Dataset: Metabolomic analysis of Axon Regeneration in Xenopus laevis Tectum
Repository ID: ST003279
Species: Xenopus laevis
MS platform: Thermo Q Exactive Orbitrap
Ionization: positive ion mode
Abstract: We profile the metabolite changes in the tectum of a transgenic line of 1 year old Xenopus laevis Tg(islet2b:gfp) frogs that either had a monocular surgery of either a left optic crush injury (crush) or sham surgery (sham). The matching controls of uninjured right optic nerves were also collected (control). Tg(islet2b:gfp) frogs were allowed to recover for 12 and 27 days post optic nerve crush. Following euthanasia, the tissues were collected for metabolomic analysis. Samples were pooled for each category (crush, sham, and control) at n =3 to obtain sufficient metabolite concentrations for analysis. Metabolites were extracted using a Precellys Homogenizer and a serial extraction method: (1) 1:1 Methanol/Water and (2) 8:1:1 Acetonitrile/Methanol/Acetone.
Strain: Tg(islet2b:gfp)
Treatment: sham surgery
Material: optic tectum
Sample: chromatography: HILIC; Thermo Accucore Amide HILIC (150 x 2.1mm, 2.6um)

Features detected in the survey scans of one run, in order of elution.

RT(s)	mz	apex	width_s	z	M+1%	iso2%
33	444.3306	5.4e5	5	1	30	-
33	240.1799	5.3e5	3	-	-	-
33	478.2917	5.2e5	5	1	15	26
33	372.2581	5.1e5	5	-	-	-
33	472.3620	4.9e5	5	1	33	-
33	146.0186	4.5e5	4	-	-	-
33	121.0162	4.1e5	4	-	-	-
33	520.3314	3.9e5	5	1	23	-
33	87.0921	3.9e5	4	-	-	-
33	506.3231	3.7e5	3	1	36	-
33	336.2734	3.6e5	3	-	-	-
33	516.3881	3.6e5	4	1	26	-
33	465.2600	3.1e5	7	-	-	-
33	416.2841	3.1e5	4	-	-	-
33	786.4744	2.9e5	5	-	-	-
33	296.2424	2.8e5	3	-	-	-
33	81.9883	2.7e5	4	-	-	-
33	428.3359	2.6e5	3	-	-	-
33	560.4141	2.6e5	5	-	-	-
33	550.3489	2.4e5	6	1	41	-
33	564.3575	2.4e5	5	1	25	-
33	796.5397	2.3e5	5	-	-	-
33	173.0781	2.3e5	6	-	-	-
33	285.2892	2.3e5	4	-	-	-
33	594.3749	2.2e5	4	-	-	-
33	205.1907	2.1e5	5	-	-	-
33	222.1695	2.1e5	5	-	-	-
33	387.0861	2.1e5	7	-	-	-
33	462.2967	1.9e5	7	-	-	-
33	669.4165	1.9e5	7	-	-	-
33	115.1230	1.8e5	5	-	-	-
33	608.3834	1.8e5	5	-	-	-
33	354.2838	1.7e5	5	-	-	-
33	250.2007	1.7e5	4	-	-	-
33	703.3775	1.7e5	5	-	-	-
33	460.3099	1.4e5	5	-	-	-
33	226.9509	1.3e5	4	-	-	-
33	183.1619	1.2e5	9	-	-	-
33	280.1901	1.2e5	5	-	-	-
33	391.1923	1.2e5	6	-	-	-
33	182.1033	1.2e5	7	-	-	-
33	604.4398	1.1e5	7	-	-	-
33	526.4296	1.1e5	5	-	-	-
33	389.1764	1.1e5	8	-	-	-
37	87.0920	7.4e5	4	-	-	-
37	95.0606	6.9e5	4	-	-	-
37	121.0161	4.4e5	4	-	-	-
37	81.9882	2.7e5	4	-	-	-
37	102.0551	1.8e5	7	-	-	-
37	91.0542	1.1e5	7	-	-	-
40	344.2267	1.3e6	4	1	13	-
40	203.1749	1.3e6	3	-	-	-
40	273.1663	1.3e6	4	1	16	-
40	233.2005	1.2e6	4	1	18	-
40	388.2527	1.2e6	4	1	24	-
40	532.3827	1.1e6	4	1	32	-
40	576.4087	1.1e6	4	1	32	-
40	217.1041	1.1e6	4	-	-	-
40	263.0881	1.1e6	3	1	14	-
40	300.2007	1.0e6	4	1	13	-
40	305.1560	9.8e5	3	1	15	-
40	610.3696	9.6e5	4	1	34	27
40	566.3436	9.6e5	4	1	32	38
40	346.3093	8.9e5	3	1	33	-
40	125.1072	8.7e5	4	-	-	-
40	353.1442	8.6e5	4	1	37	-
40	261.1300	8.5e5	3	-	-	-
40	324.1501	8.5e5	4	1	21	-
40	620.4348	8.3e5	4	1	30	-
40	132.1017	8.2e5	3	-	-	-
40	432.2789	8.0e5	6	1	18	-
40	118.0862	7.9e5	4	-	-	-
40	488.3565	7.6e5	6	1	31	-
40	654.3959	7.5e5	4	1	45	24
40	111.0917	7.2e5	6	1	14	-
40	522.3175	7.0e5	4	1	23	32
40	116.1070	7.0e5	3	-	-	-
40	228.2680	7.0e5	4	1	12	-
40	340.3199	6.8e5	3	-	-	-
40	132.0030	6.6e5	3	-	-	-
40	349.1820	6.5e5	3	1	13	-
40	698.4216	6.3e5	4	1	41	26
40	328.2318	6.1e5	4	-	-	-
40	153.1382	6.1e5	3	-	-	-
40	368.3511	6.0e5	3	-	-	-
40	597.3379	6.0e5	3	1	31	-
40	326.3770	5.9e5	3	-	-	-
40	553.3121	5.9e5	3	1	36	-
40	144.9818	5.8e5	4	-	-	-
40	476.3050	5.6e5	4	-	-	-
40	318.2781	5.5e5	3	-	-	-
40	155.1441	5.5e5	3	-	-	-
40	664.4607	5.5e5	4	1	34	-
40	365.1560	5.4e5	3	-	-	-
40	631.2993	5.4e5	3	1	31	-
40	312.2887	5.0e5	3	1	19	-
40	313.1975	5.0e5	3	-	-	-
40	296.2938	4.9e5	3	-	-	-
40	321.1299	4.9e5	3	1	20	-
40	543.2468	4.8e5	3	1	41	36
40	493.3118	4.7e5	3	1	38	-
40	208.1173	4.7e5	4	-	-	-
40	337.1452	4.6e5	3	1	26	-
40	393.2081	4.5e5	4	-	-	-
40	277.1131	4.4e5	3	1	17	-
40	75.1003	4.4e5	4	-	-	-
40	675.3247	4.3e5	3	1	39	39
40	509.2859	4.2e5	3	1	40	-
40	453.2081	4.1e5	3	-	-	-
40	314.3042	4.1e5	4	1	21	-
40	444.3303	4.0e5	4	1	37	-
40	478.2914	4.0e5	4	1	22	31
40	277.1040	3.9e5	4	-	-	-
40	121.9743	3.9e5	5	-	-	-
40	348.3248	3.8e5	3	-	-	-
40	130.1588	3.8e5	4	-	-	-
40	215.1248	3.7e5	4	-	-	-
40	270.2782	3.7e5	3	-	-	-
40	196.2054	3.6e5	6	1	19	-
40	240.1798	3.5e5	4	-	-	-
40	242.2834	3.5e5	4	-	-	-
40	368.4239	3.3e5	3	-	-	-
40	308.2421	3.3e5	4	-	-	-
40	472.3618	3.3e5	4	-	-	-
40	141.1383	3.2e5	5	-	-	-
40	81.0452	3.2e5	3	-	-	-
40	520.3311	3.1e5	4	1	25	-
40	708.4867	3.1e5	6	1	57	-
40	182.1899	3.1e5	4	-	-	-
40	119.1178	3.1e5	4	-	-	-
40	331.2081	3.1e5	3	-	-	-
40	742.4478	3.0e5	6	1	38	-
40	212.1486	2.9e5	4	-	-	-
40	372.2580	2.9e5	4	1	19	-
40	338.2597	2.8e5	4	-	-	-
40	356.3146	2.8e5	3	-	-	-
40	285.3271	2.8e5	5	-	-	-
40	160.1328	2.7e5	3	-	-	-
40	123.0790	2.7e5	3	-	-	-
40	146.9800	2.6e5	4	-	-	-
40	449.2858	2.6e5	3	1	35	-
40	506.3227	2.6e5	7	-	-	-
40	437.2343	2.5e5	4	1	38	-
40	330.3144	2.5e5	3	-	-	-
40	729.4162	2.4e5	5	-	-	-
40	302.2833	2.4e5	3	-	-	-
40	195.1223	2.4e5	5	-	-	-
40	251.1844	2.4e5	4	-	-	-
40	158.1536	2.4e5	3	-	-	-
40	366.2909	2.3e5	4	-	-	-
40	127.1228	2.3e5	5	-	-	-
40	233.0779	2.3e5	3	-	-	-
40	581.3643	2.3e5	3	-	-	-
40	270.3145	2.2e5	4	-	-	-
40	516.3877	2.2e5	3	-	-	-
40	100.1122	2.2e5	4	-	-	-
40	374.3405	2.2e5	4	-	-	-
40	313.3202	2.2e5	4	-	-	-
40	239.1482	2.2e5	5	-	-	-
40	499.2204	2.2e5	6	-	-	-
40	114.1277	2.1e5	4	-	-	-
40	752.5131	2.1e5	5	1	36	-
40	370.3667	2.1e5	3	-	-	-
40	312.3614	2.1e5	3	-	-	-
40	268.2110	2.1e5	5	-	-	-
40	174.1484	2.1e5	4	-	-	-
40	202.1796	2.0e5	5	-	-	-
40	336.2732	2.0e5	4	-	-	-
40	188.1639	2.0e5	3	-	-	-
40	129.1384	1.9e5	3	-	-	-
40	296.2422	1.9e5	4	-	-	-
40	465.2600	1.9e5	5	-	-	-
40	786.4744	1.9e5	4	1	66	-
40	615.3250	1.9e5	4	1	43	-
40	564.3569	1.8e5	5	-	-	-
40	186.1847	1.8e5	6	-	-	-
40	90.9769	1.8e5	6	-	-	-
40	434.2655	1.8e5	5	-	-	-
40	280.2990	1.7e5	3	-	-	-
40	150.1274	1.7e5	5	-	-	-
40	172.9793	1.7e5	9	-	-	-
40	416.2840	1.7e5	3	-	-	-
40	258.2782	1.7e5	4	-	-	-
40	342.1009	1.7e5	6	-	-	-
40	255.1557	1.7e5	3	-	-	-
40	228.2315	1.6e5	5	-	-	-
40	285.2891	1.6e5	4	-	-	-
40	250.2005	1.6e5	4	-	-	-
40	585.2861	1.6e5	3	-	-	-
40	97.0763	1.5e5	7	-	-	-
40	172.1692	1.5e5	5	-	-	-
40	428.3359	1.5e5	4	-	-	-
40	462.2966	1.4e5	4	-	-	-
40	101.1075	1.4e5	5	-	-	-
40	242.2471	1.4e5	7	-	-	-
40	108.0808	1.4e5	3	-	-	-
40	214.2158	1.4e5	4	-	-	-
40	254.2834	1.3e5	4	-	-	-
40	169.1695	1.3e5	5	-	-	-
40	222.1693	1.2e5	4	-	-	-
40	390.3354	1.2e5	7	-	-	-
40	481.2603	1.2e5	7	-	-	-
40	193.1807	1.2e5	4	-	-	-
40	280.1899	1.2e5	8	-	-	-
40	155.1538	1.2e5	7	-	-	-
40	122.0963	1.2e5	3	-	-	-
40	708.5088	1.1e5	5	-	-	-
40	145.1332	1.0e5	4	-	-	-
40	299.3049	1.0e5	5	-	-	-
42	87.0920	1.0e6	3	-	-	-
42	587.2728	6.0e5	3	1	30	48
42	409.1821	5.7e5	3	1	12	-
42	95.0606	4.6e5	3	-	-	-
42	685.3901	4.3e5	3	1	35	-
42	641.3638	4.2e5	3	1	49	-
42	719.3512	3.6e5	3	-	-	-
42	121.0161	3.6e5	3	-	-	-
42	527.2731	3.4e5	3	1	39	51
42	497.2340	3.2e5	3	-	-	-
42	115.1230	3.0e5	3	-	-	-
42	483.2468	2.8e5	3	1	44	-
42	537.3379	2.8e5	3	-	-	-
42	371.0910	2.7e5	3	-	-	-
42	571.2987	2.5e5	3	-	-	-
42	71.0820	2.0e5	3	-	-	-
42	200.2003	2.0e5	3	-	-	-
42	400.3045	1.8e5	3	-	-	-
42	638.4006	1.7e5	3	-	-	-
42	271.2735	1.6e5	3	-	-	-
42	384.3457	1.6e5	6	-	-	-
42	183.1487	1.5e5	4	-	-	-
42	87.7165	1.4e5	7	-	-	-
42	405.0518	1.3e5	3	-	-	-
42	608.3826	1.3e5	3	-	-	-
42	482.2638	1.1e5	7	-	-	-
42	721.3473	1.1e5	6	-	-	-
42	747.4029	1.1e5	6	-	-	-
42	148.1328	1.1e5	4	-	-	-
42	482.4033	1.0e5	4	-	-	-
42	87.7182	1.0e5	6	-	-	-
42	667.6102	1.0e5	10	-	-	-
43	205.0787	1.3e5	5	-	-	-
46	102.0915	7.0e5	5	-	-	-
46	167.1538	6.3e5	4	-	-	-
46	113.1073	2.9e5	5	-	-	-
46	708.5088	1.5e5	5	1	56	-
53	453.1661	1.3e6	4	1	29	6
53	318.2913	1.1e6	4	1	17	31
53	233.2006	1.0e6	4	1	16	-
53	398.2403	9.8e5	3	1	18	-
53	87.1002	9.2e5	3	-	-	-
53	340.3201	8.8e5	3	1	22	-
53	132.0030	8.8e5	4	-	-	-
53	263.0882	8.5e5	4	1	14	-
53	353.1443	8.5e5	4	1	22	-
53	437.1922	8.3e5	4	-	-	-
53	457.2759	8.2e5	3	1	25	-
53	132.1017	7.9e5	3	-	-	-
53	119.1179	7.9e5	3	-	-	-
53	346.3094	7.6e5	4	1	29	-
53	155.1442	7.5e5	3	-	-	-
53	261.1302	7.2e5	3	-	-	-
53	146.9800	7.1e5	3	-	-	-
53	146.0185	7.1e5	4	-	-	-
53	116.1070	7.0e5	3	-	-	-
53	305.1562	6.9e5	3	1	18	-
53	168.1573	6.8e5	3	1	20	-
53	368.3513	6.8e5	3	1	22	-
53	553.3123	6.6e5	3	1	26	-
53	296.2939	6.5e5	3	-	-	-
53	153.1383	6.5e5	3	-	-	-
53	479.3578	6.4e5	4	-	-	-
53	228.2680	6.3e5	3	1	19	-
53	118.0863	6.3e5	3	-	-	-
53	217.1042	6.0e5	3	-	-	-
53	597.3382	5.9e5	3	1	34	-
53	95.0607	5.8e5	3	-	-	-
53	326.3772	5.6e5	3	1	23	-
53	121.9744	5.6e5	3	-	-	-
53	318.2782	5.5e5	4	1	19	-
53	365.1562	5.5e5	3	-	-	-
53	314.3043	5.3e5	4	-	-	-
53	587.2732	5.3e5	3	1	26	32
53	321.1301	5.3e5	3	-	-	-
53	344.2269	5.3e5	4	1	15	-
53	399.2495	5.3e5	4	1	17	-
53	81.0452	5.1e5	4	-	-	-
53	493.3122	5.0e5	3	1	26	-
53	631.2994	5.0e5	3	1	28	-
53	409.1823	5.0e5	3	-	-	-
53	312.2887	4.9e5	3	-	-	-
53	641.3645	4.9e5	3	-	-	-
53	123.0790	4.7e5	3	-	-	-
53	356.3148	4.6e5	3	-	-	-
53	443.3330	4.6e5	4	-	-	-
53	349.1823	4.5e5	3	-	-	-
53	461.3472	4.5e5	3	1	38	-
53	270.2784	4.5e5	3	-	-	-
53	414.2141	4.5e5	3	1	27	22
53	477.3423	4.4e5	3	-	-	-
53	509.2862	4.4e5	3	1	25	-
53	516.2941	4.3e5	3	1	39	-
53	103.0949	4.2e5	3	-	-	-
53	543.2472	4.1e5	3	1	24	35
53	453.2084	4.1e5	3	-	-	-
53	487.3591	4.1e5	4	-	-	-
53	273.1665	4.1e5	4	-	-	-
53	277.1133	4.0e5	4	1	18	-
53	147.1206	4.0e5	3	-	-	-
53	179.0633	4.0e5	4	-	-	-
53	300.2008	3.9e5	4	-	-	-
53	449.2861	3.8e5	3	-	-	-
53	675.3253	3.8e5	3	1	48	39
53	277.1042	3.6e5	3	-	-	-
53	90.9770	3.5e5	3	-	-	-
53	537.3382	3.5e5	4	1	29	-
53	111.0918	3.5e5	4	-	-	-
53	527.2732	3.4e5	3	1	24	31
53	160.1329	3.4e5	3	-	-	-
53	348.3251	3.3e5	4	1	28	23
53	685.3906	3.3e5	3	1	45	-
53	139.1227	3.2e5	4	-	-	-
53	242.2836	3.1e5	3	-	-	-
53	219.0945	3.1e5	3	-	-	-
53	141.1383	3.1e5	4	-	-	-
53	101.1076	3.0e5	5	-	-	-
53	129.1385	3.0e5	3	-	-	-
53	172.9794	2.9e5	5	-	-	-
53	188.1641	2.9e5	3	-	-	-
53	503.3330	2.9e5	3	-	-	-
53	581.3645	2.9e5	4	1	41	-
53	497.2344	2.8e5	3	-	-	-
53	399.3071	2.8e5	3	-	-	-
53	125.1072	2.8e5	4	-	-	-
53	719.3513	2.8e5	3	-	-	-
53	366.2911	2.7e5	4	1	31	-
53	140.0679	2.7e5	3	-	-	-
53	173.1070	2.7e5	3	-	-	-
53	483.2471	2.6e5	4	-	-	-
53	429.3174	2.5e5	4	-	-	-
53	172.1692	2.5e5	3	-	-	-
53	473.2500	2.5e5	3	-	-	-
53	91.0545	2.5e5	3	-	-	-
53	158.1536	2.5e5	4	-	-	-
53	174.1485	2.4e5	3	-	-	-
53	370.3669	2.4e5	3	-	-	-
53	374.3407	2.4e5	3	-	-	-
53	240.9665	2.4e5	4	-	-	-
53	330.3145	2.3e5	3	-	-	-
53	499.2209	2.3e5	3	-	-	-
53	465.2600	2.3e5	4	-	-	-
53	302.2834	2.3e5	3	-	-	-
53	338.2598	2.3e5	4	-	-	-
53	81.9883	2.3e5	4	-	-	-
53	533.3436	2.2e5	3	-	-	-
53	200.2005	2.2e5	4	-	-	-
53	368.4240	2.2e5	4	-	-	-
53	376.2577	2.2e5	4	-	-	-
53	437.2346	2.2e5	4	-	-	-
53	193.1809	2.2e5	4	-	-	-
53	254.2836	2.1e5	3	-	-	-
53	571.2992	2.1e5	4	-	-	-
53	401.2863	2.1e5	3	-	-	-
53	547.3590	2.1e5	4	-	-	-
53	489.3174	2.1e5	3	-	-	-
53	615.3254	2.1e5	4	-	-	-
53	380.3358	2.0e5	4	-	-	-
53	150.1274	2.0e5	3	-	-	-
53	202.1796	2.0e5	4	-	-	-
53	625.3904	2.0e5	4	1	36	-
53	220.0897	2.0e5	4	-	-	-
53	371.0912	1.9e5	4	-	-	-
53	251.1847	1.9e5	4	-	-	-
53	280.2992	1.9e5	8	-	-	-
53	121.0162	1.9e5	4	-	-	-
53	228.2317	1.9e5	3	-	-	-
53	308.0269	1.9e5	3	-	-	-
53	186.1848	1.8e5	3	-	-	-
53	459.3070	1.8e5	4	-	-	-
53	127.1229	1.8e5	3	-	-	-
53	226.9509	1.8e5	3	-	-	-
53	195.1223	1.7e5	3	-	-	-
53	312.3615	1.7e5	3	-	-	-
53	541.2606	1.7e5	4	-	-	-
53	527.3101	1.7e5	4	-	-	-
53	272.2940	1.7e5	3	-	-	-
53	475.3017	1.7e5	3	-	-	-
53	517.3695	1.7e5	4	-	-	-
53	729.4165	1.7e5	3	-	-	-
53	352.3048	1.6e5	4	-	-	-
53	358.3305	1.6e5	3	-	-	-
53	166.0859	1.6e5	6	-	-	-
53	212.1488	1.6e5	4	-	-	-
53	299.3051	1.6e5	4	-	-	-
53	245.1101	1.5e5	9	-	-	-
53	591.3851	1.5e5	4	-	-	-
53	400.3046	1.5e5	3	-	-	-
53	305.1672	1.5e5	4	-	-	-
53	233.0780	1.5e5	9	-	-	-
53	250.1180	1.5e5	4	-	-	-
